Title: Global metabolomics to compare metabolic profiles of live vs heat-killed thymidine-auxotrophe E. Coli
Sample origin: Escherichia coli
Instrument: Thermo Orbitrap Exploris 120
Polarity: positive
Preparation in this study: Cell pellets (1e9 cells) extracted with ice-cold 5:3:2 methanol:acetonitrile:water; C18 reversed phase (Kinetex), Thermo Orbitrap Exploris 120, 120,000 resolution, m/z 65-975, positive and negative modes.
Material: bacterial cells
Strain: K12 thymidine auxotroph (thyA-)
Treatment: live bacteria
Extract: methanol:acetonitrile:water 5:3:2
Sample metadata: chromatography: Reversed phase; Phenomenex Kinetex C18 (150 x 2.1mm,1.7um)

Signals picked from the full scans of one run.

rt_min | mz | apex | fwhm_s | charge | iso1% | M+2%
1.70 | 856.618 | 8.9e4 | 1 | - | - | -
1.70 | 177.980 | 8.6e4 | 13 | - | - | -
1.70 | 202.016 | 7.8e4 | 47 | - | - | -
1.70 | 217.105 | 7.2e4 | 2 | - | - | -
1.70 | 318.166 | 6.4e4 | 1 | - | - | -
1.70 | 795.022 | 3.9e4 | 1 | - | - | -
1.70 | 110.018 | 9.4e4 | 2 | - | - | -
1.70 | 122.097 | 8.5e4 | 5 | - | - | -
1.70 | 192.138 | 7.4e4 | 2 | - | - | -
1.70 | 781.040 | 6.4e4 | 1 | 2 | 128 | -
1.70 | 120.037 | 5.3e4 | 5 | - | - | -
1.70 | 182.980 | 3.3e4 | 4 | - | - | -
1.70 | 791.794 | 1.6e5 | 1 | 2 | 50 | -
1.70 | 271.916 | 5.0e4 | 21 | - | - | -
1.70 | 730.167 | 4.5e4 | 2 | - | - | -
1.70 | 163.133 | 3.6e4 | 5 | - | - | -
1.71 | 792.045 | 1.1e5 | 1 | - | - | -
1.71 | 365.587 | 9.9e4 | 3 | 2 | 44 | -
1.71 | 392.547 | 8.6e4 | 2 | - | - | -
1.71 | 102.092 | 5.6e4 | 7 | - | - | -
1.71 | 173.001 | 5.3e4 | 8 | - | - | -
1.71 | 154.142 | 4.5e4 | 2 | - | - | -
1.71 | 229.155 | 4.2e4 | 1 | - | - | -
1.71 | 464.890 | 3.5e4 | 5 | - | - | -
1.71 | 354.932 | 3.3e4 | 13 | - | - | -
1.71 | 239.149 | 4.0e5 | 1 | 1 | 10 | -
1.71 | 146.118 | 2.8e5 | 1 | - | - | -
1.71 | 802.548 | 1.5e5 | 1 | - | - | -
1.71 | 261.131 | 8.6e4 | 1 | - | - | -
1.71 | 256.175 | 8.3e4 | 1 | - | - | -
1.71 | 886.093 | 7.2e4 | 1 | - | - | -
1.71 | 184.123 | 5.8e4 | 1 | - | - | -
1.71 | 97.969 | 4.1e4 | 2 | - | - | -
1.71 | 138.480 | 3.9e4 | 3 | - | - | -
1.71 | 151.131 | 3.8e4 | 2 | - | - | -
1.71 | 227.983 | 3.8e4 | 6 | - | - | -
1.71 | 151.097 | 3.2e4 | 5 | - | - | -
1.72 | 675.326 | 4.8e5 | 1 | - | - | -
1.72 | 675.661 | 2.2e5 | 1 | - | - | -
1.72 | 261.144 | 1.9e5 | 1 | - | - | -
1.72 | 157.974 | 8.6e4 | 18 | - | - | -
1.72 | 205.097 | 6.7e4 | 1 | - | - | -
1.72 | 129.979 | 4.8e4 | 9 | - | - | -
1.72 | 271.227 | 4.1e4 | 6 | - | - | -
1.72 | 242.035 | 3.7e4 | 5 | - | - | -
1.72 | 167.107 | 3.7e4 | 2 | - | - | -
1.72 | 314.850 | 3.4e4 | 4 | - | - | -
1.72 | 300.202 | 3.9e5 | 1 | 1 | 16 | -
1.72 | 283.175 | 2.5e5 | 1 | - | - | -
1.72 | 99.081 | 8.7e4 | 2 | - | - | -
1.72 | 102.536 | 8.4e4 | 4 | - | - | -
1.72 | 182.989 | 6.5e4 | 2 | - | - | -
1.72 | 76.039 | 5.0e4 | 12 | - | - | -
1.72 | 373.887 | 4.3e4 | 6 | - | - | -
1.72 | 190.967 | 4.1e4 | 6 | - | - | -
1.73 | 314.181 | 1.3e5 | 1 | - | - | -
1.73 | 174.021 | 1.1e5 | 6 | - | - | -
1.73 | 172.006 | 8.9e4 | 6 | - | - | -
1.73 | 229.137 | 8.1e4 | 2 | - | - | -
1.73 | 355.876 | 6.4e4 | 5 | - | - | -
1.73 | 282.910 | 6.3e4 | 59 | - | - | -
1.73 | 98.515 | 1.6e5 | 2 | - | - | -
1.73 | 295.129 | 1.4e5 | 1 | - | - | -
1.73 | 117.530 | 8.2e4 | 4 | - | - | -
1.73 | 200.000 | 7.3e4 | 24 | - | - | -
1.73 | 225.110 | 6.2e4 | 2 | - | - | -
1.74 | 344.228 | 5.9e5 | 1 | - | - | -
1.74 | 180.102 | 2.6e5 | 1 | - | - | -
1.74 | 98.516 | 8.7e4 | 2 | - | - | -
1.74 | 105.016 | 7.9e4 | 5 | - | - | -
1.74 | 98.511 | 2.2e5 | 3 | - | - | -
1.74 | 178.991 | 1.2e5 | 14 | - | - | -
1.74 | 142.962 | 1.1e5 | 15 | - | - | -
1.74 | 757.563 | 8.5e4 | 1 | - | - | -
1.74 | 98.015 | 6.9e4 | 2 | - | - | -
1.74 | 156.011 | 6.9e4 | 5 | - | - | -
1.74 | 191.001 | 6.3e4 | 8 | - | - | -
1.75 | 388.254 | 4.5e5 | 1 | - | - | -
1.75 | 142.959 | 9.2e4 | 11 | - | - | -
1.75 | 196.017 | 7.5e4 | 4 | - | - | -
1.75 | 673.573 | 7.4e4 | 1 | - | - | -
1.75 | 174.128 | 7.3e4 | 3 | - | - | -
1.75 | 974.891 | 5.2e5 | 1 | - | - | -
1.75 | 432.280 | 3.2e5 | 1 | - | - | -
1.75 | 974.590 | 2.8e5 | 1 | - | - | -
1.75 | 886.356 | 2.8e5 | 2 | - | - | -
1.75 | 886.174 | 2.6e5 | 1 | - | - | -
1.75 | 425.215 | 9.6e4 | 5 | - | - | -
1.75 | 476.307 | 2.2e5 | 1 | - | - | -
1.76 | 130.159 | 1.0e6 | 2 | - | - | -
1.76 | 90.005 | 1.8e5 | 5 | - | - | -
1.77 | 90.006 | 4.2e5 | 13 | - | - | -
1.77 | 197.037 | 1.4e5 | 4 | - | - | -
1.77 | 107.518 | 1.9e5 | 6 | - | - | -
1.78 | 189.149 | 5.0e5 | 2 | - | - | -
1.78 | 176.143 | 5.0e5 | 3 | - | - | -
1.78 | 155.991 | 3.0e5 | 13 | - | - | -
1.78 | 215.125 | 2.6e5 | 2 | - | - | -
1.78 | 171.138 | 8.2e5 | 2 | - | - | -
1.78 | 211.130 | 3.9e5 | 1 | - | - | -
1.78 | 112.520 | 1.7e5 | 4 | - | - | -
1.79 | 125.986 | 1.7e5 | 5 | - | - | -
1.79 | 89.505 | 2.5e5 | 6 | - | - | -
1.79 | 239.175 | 2.3e5 | 3 | - | - | -
1.79 | 107.020 | 3.1e5 | 5 | - | - | -
1.79 | 902.535 | 2.9e5 | 3 | - | - | -
1.79 | 109.524 | 2.5e5 | 4 | - | - | -
1.79 | 363.238 | 2.3e5 | 3 | - | - | -
1.79 | 199.988 | 1.5e5 | 6 | - | - | -
1.80 | 99.011 | 4.8e5 | 10 | - | - | -
1.80 | 142.960 | 1.7e5 | 5 | - | - | -
1.80 | 200.996 | 4.0e5 | 15 | - | - | -
1.80 | 971.654 | 2.4e5 | 2 | - | - | -
1.80 | 126.972 | 2.1e5 | 14 | - | - | -
1.81 | 94.045 | 3.5e5 | 11 | - | - | -
1.81 | 100.076 | 2.4e5 | 9 | - | - | -
1.81 | 116.524 | 2.1e5 | 8 | - | - | -
1.81 | 128.951 | 1.6e5 | 3 | - | - | -
1.81 | 90.507 | 6.6e5 | 6 | - | - | -
1.81 | 200.972 | 1.9e5 | 13 | - | - | -
1.81 | 257.168 | 1.4e5 | 2 | - | - | -
1.81 | 169.122 | 1.4e5 | 3 | - | - | -
1.82 | 68.993 | 1.0e6 | 10 | - | - | -
1.82 | 99.013 | 8.9e5 | 14 | - | - | -
1.82 | 842.500 | 3.2e5 | 2 | - | - | -
1.82 | 326.920 | 1.4e5 | 7 | - | - | -
1.82 | 101.509 | 1.3e5 | 4 | - | - | -
1.82 | 109.522 | 2.9e5 | 25 | - | - | -
1.82 | 902.320 | 2.3e5 | 2 | - | - | -
1.82 | 83.060 | 2.2e5 | 9 | - | - | -
1.82 | 112.519 | 1.8e5 | 2 | - | - | -
1.82 | 119.029 | 1.7e5 | 4 | - | - | -
1.82 | 88.112 | 1.1e5 | 2 | - | - | -
1.83 | 102.034 | 1.1e6 | 14 | - | - | -
1.83 | 152.995 | 6.7e5 | 11 | - | - | -
1.83 | 172.133 | 1.8e5 | 2 | - | - | -
1.83 | 194.115 | 1.5e5 | 1 | - | - | -
1.83 | 156.011 | 1.3e5 | 6 | - | - | -
1.83 | 235.094 | 1.3e5 | 3 | - | - | -
1.83 | 197.001 | 1.0e5 | 5 | - | - | -
1.83 | 156.991 | 4.6e5 | 5 | - | - | -
1.83 | 359.819 | 2.0e5 | 8 | - | - | -
1.83 | 131.035 | 1.7e5 | 4 | - | - | -
1.83 | 174.021 | 1.5e5 | 7 | - | - | -
1.83 | 185.154 | 1.1e5 | 3 | - | - | -
1.84 | 111.969 | 6.4e5 | 9 | - | - | -
1.84 | 174.953 | 4.0e5 | 7 | - | - | -
1.84 | 74.096 | 3.7e5 | 9 | - | - | -
1.84 | 139.963 | 3.5e5 | 9 | - | - | -
1.84 | 223.180 | 2.1e5 | 5 | - | - | -
1.84 | 119.086 | 1.6e5 | 9 | - | - | -
1.84 | 171.993 | 1.0e5 | 4 | - | - | -
1.84 | 109.524 | 3.2e5 | 2 | - | - | -
1.84 | 183.986 | 3.1e5 | 10 | 1 | 19 | -
1.84 | 273.167 | 2.5e5 | 2 | - | - | -
1.84 | 251.185 | 2.5e5 | 2 | - | - | -
1.84 | 343.212 | 1.6e5 | 11 | - | - | -
1.84 | 200.000 | 1.5e5 | 6 | - | - | -
1.84 | 100.014 | 1.4e5 | 3 | - | - | -
1.84 | 112.520 | 2.6e5 | 2 | - | - | -
1.84 | 285.893 | 1.9e5 | 7 | - | - | -
1.84 | 419.264 | 8.3e4 | 2 | - | - | -
1.85 | 180.990 | 7.5e5 | 9 | 1 | 21 | -
1.85 | 305.899 | 3.8e5 | 9 | - | - | -
1.85 | 172.006 | 2.6e5 | 9 | - | - | -
1.85 | 142.962 | 1.8e5 | 6 | - | - | -
1.85 | 320.883 | 1.4e5 | 4 | - | - | -
1.85 | 284.058 | 1.3e5 | 1 | - | - | -
1.85 | 183.982 | 1.2e5 | 2 | - | - | -
1.85 | 137.133 | 1.2e5 | 2 | - | - | -
1.85 | 277.860 | 1.2e5 | 8 | - | - | -
1.85 | 125.964 | 1.2e5 | 2 | - | - | -
1.85 | 404.236 | 1.1e5 | 5 | - | - | -
1.85 | 119.536 | 1.0e6 | 11 | - | - | -
1.85 | 77.999 | 1.0e6 | 2 | - | - | -
1.85 | 328.915 | 8.1e5 | 8 | - | - | -
1.85 | 111.522 | 7.4e5 | 5 | - | - | -
1.85 | 396.903 | 3.0e5 | 10 | - | - | -
1.85 | 196.017 | 2.6e5 | 9 | - | - | -
1.85 | 178.991 | 2.4e5 | 11 | - | - | -
1.85 | 97.969 | 1.0e5 | 3 | - | - | -
1.85 | 441.246 | 8.1e4 | 2 | - | - | -
1.85 | 237.095 | 6.4e4 | 1 | - | - | -
1.85 | 303.904 | 6.4e4 | 1 | - | - | -
1.85 | 166.991 | 6.0e4 | 8 | - | - | -
1.85 | 316.891 | 5.8e4 | 7 | - | - | -
1.85 | 304.892 | 4.7e4 | 2 | - | - | -
1.86 | 184.986 | 7.4e5 | 5 | - | - | -
1.86 | 115.075 | 5.7e5 | 3 | - | - | -
1.86 | 195.993 | 5.0e5 | 16 | - | - | -
1.86 | 197.037 | 2.3e5 | 9 | - | - | -
1.86 | 89.011 | 1.5e5 | 2 | - | - | -
1.86 | 191.001 | 1.3e5 | 6 | - | - | -
1.86 | 117.530 | 1.2e5 | 4 | - | - | -
1.86 | 155.987 | 9.3e4 | 7 | - | - | -
1.86 | 173.001 | 6.6e4 | 5 | - | - | -
1.86 | 160.971 | 6.3e4 | 2 | - | - | -
1.86 | 209.201 | 5.8e4 | 2 | - | - | -
1.86 | 163.148 | 4.7e4 | 3 | - | - | -
1.86 | 495.721 | 4.3e4 | 4 | - | - | -
1.86 | 110.519 | 9.7e5 | 7 | - | - | -
1.86 | 114.967 | 2.2e5 | 10 | - | - | -
1.86 | 139.041 | 1.4e5 | 3 | - | - | -
1.86 | 401.253 | 1.4e5 | 2 | - | - | -
1.86 | 255.232 | 1.2e5 | 18 | - | - | -
1.86 | 102.536 | 1.1e5 | 4 | - | - | -
1.86 | 282.910 | 9.9e4 | 3 | - | - | -
1.86 | 120.026 | 8.7e4 | 4 | - | - | -
1.86 | 76.039 | 7.0e4 | 4 | - | - | -
1.86 | 128.107 | 6.4e4 | 4 | - | - | -
1.86 | 464.723 | 6.0e4 | 5 | - | - | -
1.86 | 259.894 | 5.8e4 | 2 | - | - | -
1.86 | 169.086 | 5.0e4 | 3 | - | - | -
1.87 | 155.994 | 5.4e5 | 9 | - | - | -
1.87 | 112.528 | 1.9e5 | 11 | - | - | -
1.87 | 98.014 | 1.2e5 | 9 | - | - | -
1.87 | 154.994 | 9.4e4 | 5 | - | - | -
1.87 | 72.937 | 8.0e4 | 2 | - | - | -
1.87 | 295.750 | 7.7e4 | 6 | - | - | -
1.87 | 309.206 | 7.1e4 | 2 | - | - | -
1.87 | 96.961 | 7.1e4 | 5 | - | - | -
1.87 | 329.919 | 7.1e4 | 5 | - | - | -
1.87 | 125.530 | 6.2e4 | 2 | - | - | -
1.87 | 187.133 | 6.1e4 | 3 | - | - | -
1.87 | 184.115 | 5.3e4 | 1 | - | - | -
1.87 | 156.991 | 5.4e5 | 6 | - | - | -
1.87 | 403.233 | 4.8e5 | 23 | - | - | -
1.87 | 199.169 | 4.7e5 | 2 | 1 | 12 | -
1.87 | 115.964 | 4.3e5 | 4 | - | - | -
1.87 | 119.014 | 3.9e5 | 11 | - | - | -
1.87 | 246.243 | 3.7e5 | 2 | 1 | 17 | -
1.87 | 217.180 | 1.4e5 | 5 | - | - | -
1.87 | 399.146 | 9.2e4 | 3 | - | - | -
1.87 | 354.769 | 9.1e4 | 4 | - | - | -
1.87 | 99.015 | 7.9e4 | 3 | - | - | -
1.87 | 184.002 | 7.8e4 | 4 | - | - | -
1.87 | 405.824 | 7.4e4 | 6 | - | - | -
1.87 | 202.126 | 6.1e4 | 4 | - | - | -
1.87 | 116.144 | 5.8e4 | 16 | - | - | -
1.87 | 423.864 | 5.8e4 | 7 | - | - | -
1.87 | 133.927 | 5.4e4 | 5 | - | - | -
1.87 | 267.268 | 5.3e4 | 4 | - | - | -
1.87 | 252.973 | 5.2e4 | 7 | - | - | -
1.87 | 373.887 | 4.9e4 | 5 | - | - | -
1.87 | 413.762 | 4.0e4 | 6 | - | - | -
1.88 | 114.073 | 7.6e5 | 7 | - | - | -
1.88 | 169.977 | 2.9e5 | 10 | - | - | -
1.88 | 345.227 | 2.8e5 | 3 | 1 | 23 | -
1.88 | 158.986 | 2.1e5 | 11 | - | - | -
1.88 | 303.058 | 1.5e5 | 10 | - | - | -
1.88 | 239.162 | 1.3e5 | 3 | - | - | -
1.88 | 295.871 | 1.2e5 | 5 | - | - | -
1.88 | 411.304 | 9.2e4 | 6 | - | - | -
1.88 | 297.056 | 8.7e4 | 1 | - | - | -
1.88 | 167.107 | 7.5e4 | 6 | - | - | -
1.88 | 505.749 | 7.4e4 | 6 | - | - | -
1.88 | 88.076 | 7.4e4 | 2 | - | - | -
1.88 | 202.509 | 5.5e4 | 3 | - | - | -
1.88 | 156.566 | 5.3e4 | 1 | - | - | -
1.88 | 211.133 | 4.8e4 | 3 | - | - | -
1.88 | 154.142 | 4.4e4 | 15 | - | - | -
1.88 | 145.954 | 4.2e4 | 2 | - | - | -
1.88 | 77.999 | 8.9e5 | 3 | - | - | -
1.88 | 90.507 | 6.2e5 | 4 | - | - | -
1.88 | 186.981 | 3.0e5 | 12 | - | - | -
1.88 | 112.520 | 2.8e5 | 8 | - | - | -
1.88 | 138.995 | 2.6e5 | 8 | - | - | -
1.88 | 167.999 | 2.0e5 | 14 | - | - | -
1.88 | 295.248 | 1.6e5 | 6 | - | - | -
1.88 | 181.996 | 1.5e5 | 6 | - | - | -
1.88 | 207.186 | 9.8e4 | 4 | - | - | -
1.88 | 131.022 | 7.8e4 | 3 | - | - | -
1.88 | 143.959 | 7.8e4 | 6 | - | - | -
1.88 | 183.101 | 5.6e4 | 7 | - | - | -
1.88 | 251.125 | 5.0e4 | 3 | - | - | -
1.88 | 132.976 | 4.6e4 | 3 | - | - | -
1.88 | 151.131 | 4.1e4 | 2 | - | - | -
1.88 | 109.101 | 8.5e5 | 2 | - | - | -
1.88 | 184.986 | 8.3e5 | 2 | - | - | -
1.88 | 139.988 | 4.3e5 | 11 | - | - | -
1.88 | 318.887 | 4.3e5 | 11 | - | - | -
1.88 | 163.133 | 3.6e5 | 2 | - | - | -
1.88 | 117.960 | 2.1e5 | 8 | - | - | -
1.88 | 309.227 | 1.9e5 | 2 | - | - | -
1.88 | 355.876 | 1.7e5 | 11 | - | - | -
1.88 | 145.122 | 1.7e5 | 2 | - | - | -
1.88 | 202.016 | 1.4e5 | 6 | - | - | -
1.88 | 331.209 | 1.3e5 | 2 | - | - | -
1.88 | 385.998 | 1.0e5 | 2 | - | - | -
1.88 | 89.009 | 1.0e5 | 9 | - | - | -
1.88 | 164.143 | 9.8e4 | 4 | - | - | -
1.88 | 185.983 | 7.8e4 | 10 | - | - | -
1.88 | 181.988 | 6.8e4 | 5 | - | - | -
1.88 | 250.973 | 6.5e4 | 7 | - | - | -
1.88 | 120.037 | 6.3e4 | 2 | - | - | -
1.88 | 142.123 | 5.3e4 | 1 | - | - | -
1.88 | 101.096 | 3.3e4 | 3 | - | - | -
1.89 | 185.115 | 6.7e5 | 2 | 1 | 8 | -
1.89 | 127.112 | 3.9e5 | 2 | - | - | -
1.89 | 132.531 | 3.6e5 | 7 | - | - | -
1.89 | 109.524 | 3.1e5 | 6 | - | - | -
1.89 | 81.045 | 2.7e5 | 14 | - | - | -
1.89 | 115.076 | 1.9e5 | 2 | - | - | -
1.89 | 184.485 | 1.5e5 | 6 | 2 | 36 | -
1.89 | 224.012 | 1.5e5 | 8 | - | - | -
1.89 | 213.983 | 1.3e5 | 11 | - | - | -
1.89 | 186.131 | 1.1e5 | 5 | - | - | -
1.89 | 165.991 | 1.1e5 | 9 | - | - | -
1.89 | 313.237 | 9.8e4 | 2 | - | - | -
1.89 | 150.056 | 7.0e4 | 2 | - | - | -
1.89 | 188.979 | 6.4e4 | 3 | - | - | -
1.89 | 129.543 | 6.4e4 | 1 | - | - | -
1.89 | 263.058 | 6.3e4 | 2 | - | - | -
1.89 | 101.012 | 5.8e4 | 4 | - | - | -
1.89 | 77.001 | 5.6e4 | 5 | - | - | -
1.89 | 181.122 | 5.1e4 | 8 | - | - | -
1.89 | 116.962 | 5.1e4 | 2 | - | - | -
1.89 | 141.091 | 4.3e4 | 8 | - | - | -
1.89 | 407.825 | 3.8e4 | 4 | - | - | -
1.89 | 69.045 | 2.7e5 | 14 | - | - | -
1.89 | 131.035 | 1.7e5 | 3 | - | - | -
1.89 | 108.023 | 1.0e5 | 5 | - | - | -
1.89 | 330.916 | 9.9e4 | 8 | 3 | 81 | -
1.89 | 209.013 | 9.1e4 | 11 | - | - | -
1.89 | 107.071 | 8.9e4 | 2 | - | - | -
1.89 | 137.987 | 7.8e4 | 6 | - | - | -
1.89 | 212.165 | 6.0e4 | 4 | - | - | -
1.89 | 223.130 | 5.8e4 | 3 | - | - | -
1.90 | 111.519 | 5.0e5 | 16 | - | - | -
1.90 | 91.505 | 2.8e5 | 9 | - | - | -
1.90 | 141.983 | 2.0e5 | 10 | - | - | -
1.90 | 207.159 | 1.8e5 | 2 | - | - | -
1.90 | 349.258 | 1.4e5 | 3 | - | - | -
1.90 | 129.536 | 1.3e5 | 6 | - | - | -
1.90 | 222.606 | 1.2e5 | 2 | - | - | -
1.90 | 91.006 | 1.2e5 | 2 | - | - | -
1.90 | 132.035 | 1.0e5 | 9 | - | - | -
1.90 | 302.256 | 8.0e4 | 6 | - | - | -
1.90 | 119.514 | 5.8e4 | 2 | - | - | -
1.90 | 300.921 | 5.6e4 | 3 | - | - | -
1.90 | 310.855 | 5.4e4 | 4 | - | - | -
1.90 | 160.984 | 4.9e4 | 2 | - | - | -
1.90 | 221.190 | 4.6e4 | 3 | - | - | -
1.90 | 194.118 | 4.0e4 | 2 | - | - | -
1.90 | 160.972 | 3.6e4 | 2 | - | - | -
1.90 | 229.137 | 3.6e4 | 2 | - | - | -
1.90 | 286.855 | 3.2e4 | 6 | - | - | -
1.90 | 113.017 | 4.3e5 | 13 | - | - | -
1.90 | 163.991 | 1.7e5 | 7 | - | - | -
1.90 | 140.996 | 1.1e5 | 9 | - | - | -
1.90 | 308.858 | 9.5e4 | 10 | - | - | -
1.90 | 229.141 | 8.2e4 | 3 | - | - | -
1.90 | 94.546 | 5.1e4 | 2 | - | - | -
1.90 | 251.162 | 4.4e4 | 5 | - | - | -
1.90 | 307.900 | 4.0e4 | 4 | - | - | -
1.90 | 265.253 | 3.8e4 | 4 | - | - | -
1.90 | 259.190 | 3.4e4 | 3 | - | - | -
1.91 | 90.507 | 6.3e5 | 1 | - | - | -
1.91 | 327.217 | 3.5e5 | 2 | 1 | 26 | -
1.91 | 207.018 | 2.5e5 | 9 | - | - | -
1.91 | 367.209 | 1.7e5 | 2 | - | - | -
1.91 | 291.195 | 9.4e4 | 2 | - | - | -
1.91 | 182.980 | 6.7e4 | 2 | - | - | -
1.91 | 183.138 | 6.6e4 | 7 | - | - | -
1.91 | 269.211 | 6.2e4 | 11 | - | - | -
1.91 | 183.078 | 6.0e4 | 2 | - | - | -
1.91 | 80.037 | 6.0e4 | 3 | - | - | -
1.91 | 321.069 | 5.5e4 | 6 | - | - | -
1.91 | 215.980 | 4.7e4 | 6 | - | - | -
1.91 | 371.241 | 3.9e4 | 2 | - | - | -
1.91 | 113.518 | 3.6e4 | 3 | - | - | -
1.91 | 130.522 | 3.4e5 | 12 | - | - | -
1.91 | 205.017 | 3.2e5 | 8 | - | - | -
1.91 | 268.063 | 1.6e5 | 2 | - | - | -
1.91 | 213.185 | 1.3e5 | 3 | - | - | -
1.91 | 233.078 | 1.1e5 | 1 | - | - | -
1.91 | 395.795 | 8.5e4 | 7 | - | - | -
1.91 | 350.262 | 5.4e4 | 1 | - | - | -
1.91 | 382.837 | 5.0e4 | 5 | - | - | -
1.91 | 161.970 | 4.6e4 | 6 | - | - | -
1.91 | 327.881 | 4.0e4 | 6 | - | - | -
1.92 | 114.017 | 1.2e5 | 11 | - | - | -
1.92 | 219.195 | 8.2e4 | 2 | - | - | -
1.92 | 353.145 | 6.7e4 | 1 | - | - | -
1.92 | 101.071 | 6.3e4 | 2 | - | - | -
1.92 | 237.146 | 4.3e4 | 2 | - | - | -
1.92 | 78.999 | 4.1e4 | 6 | - | - | -
1.92 | 390.285 | 3.7e4 | 2 | - | - | -
1.92 | 150.996 | 3.6e4 | 2 | - | - | -
1.92 | 223.169 | 3.6e4 | 3 | - | - | -
1.92 | 179.107 | 3.4e4 | 4 | - | - | -
1.92 | 289.889 | 8.4e4 | 10 | - | - | -
1.92 | 173.960 | 4.8e4 | 1 | - | - | -
1.92 | 320.887 | 4.3e4 | 7 | - | - | -
1.92 | 121.966 | 4.1e4 | 6 | - | - | -
1.92 | 291.885 | 4.0e4 | 7 | - | - | -
1.92 | 143.107 | 3.9e4 | 8 | - | - | -
1.92 | 217.957 | 3.8e4 | 7 | - | - | -
1.92 | 216.196 | 3.6e4 | 1 | - | - | -
1.93 | 200.165 | 7.4e4 | 2 | - | - | -
